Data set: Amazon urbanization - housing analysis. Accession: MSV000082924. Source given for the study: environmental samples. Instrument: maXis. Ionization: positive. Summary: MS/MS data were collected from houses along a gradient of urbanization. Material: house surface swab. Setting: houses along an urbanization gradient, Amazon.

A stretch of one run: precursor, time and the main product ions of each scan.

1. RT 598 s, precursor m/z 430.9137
226.9523 / 100.00, 158.9643 / 41.55, 429.3192 / 31.01, 90.9737 / 17.05, 110.0728 / 13.65, 294.9394 / 13.65, 135.1161 / 11.63, 429.2382 / 11.32, 165.1037 / 10.85, 283.0546 / 10.70, 129.1090 / 9.77, 159.1151 / 9.15, 125.1039 / 8.84, 181.1392 / 8.84, 249.0623 / 8.84, 236.0287 / 8.22, 226.9939 / 8.06, 349.1558 / 7.90, 413.4263 / 7.75, 363.2024 / 7.29, 159.9689 / 7.13, 186.0877 / 6.82

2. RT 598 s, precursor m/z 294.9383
226.9503 / 100.00, 158.9656 / 69.73, 90.9776 / 31.08, 140.0760 / 20.10, 263.1518 / 16.71, 278.1360 / 16.46, 214.1458 / 15.93, 254.1360 / 15.93, 251.1026 / 15.15, 293.0925 / 14.36, 214.1109 / 14.10, 210.0836 / 13.32, 176.9749 / 13.05, 149.1282 / 12.79, 199.1195 / 12.79, 227.9563 / 12.27, 278.2057 / 11.75, 172.0832 / 11.49, 201.1669 / 11.49, 251.1373 / 11.22, 293.1837 / 10.97, 156.9907 / 10.44

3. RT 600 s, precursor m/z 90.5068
87.0034 / 100.00, 88.0229 / 79.79, 88.0031 / 51.46, 79.0175 / 37.33, 78.9978 / 24.74, 89.0013 / 17.74, 77.9975 / 14.12, 82.9958 / 12.99, 86.0268 / 7.53, 82.0666 / 6.81

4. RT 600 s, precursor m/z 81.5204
79.0176 / 100.00, 77.0201 / 12.88, 80.0192 / 10.58, 75.0087 / 4.60, 79.0936 / 1.38

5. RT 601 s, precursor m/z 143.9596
84.9596 / 100.00, 121.9650 / 86.33, 117.9807 / 83.30, 131.9622 / 60.06, 99.9663 / 51.17, 127.9765 / 35.50, 103.9610 / 32.76, 113.9644 / 31.74, 114.9555 / 31.05, 117.9562 / 30.37, 98.9682 / 27.98, 114.9754 / 26.95, 101.9498 / 24.57, 116.9732 / 24.57, 126.9674 / 23.89, 125.0947 / 22.86, 98.9828 / 22.18, 122.0264 / 22.18, 122.9715 / 20.83, 115.9620 / 19.12, 125.9846 / 19.12, 128.8479 / 19.12
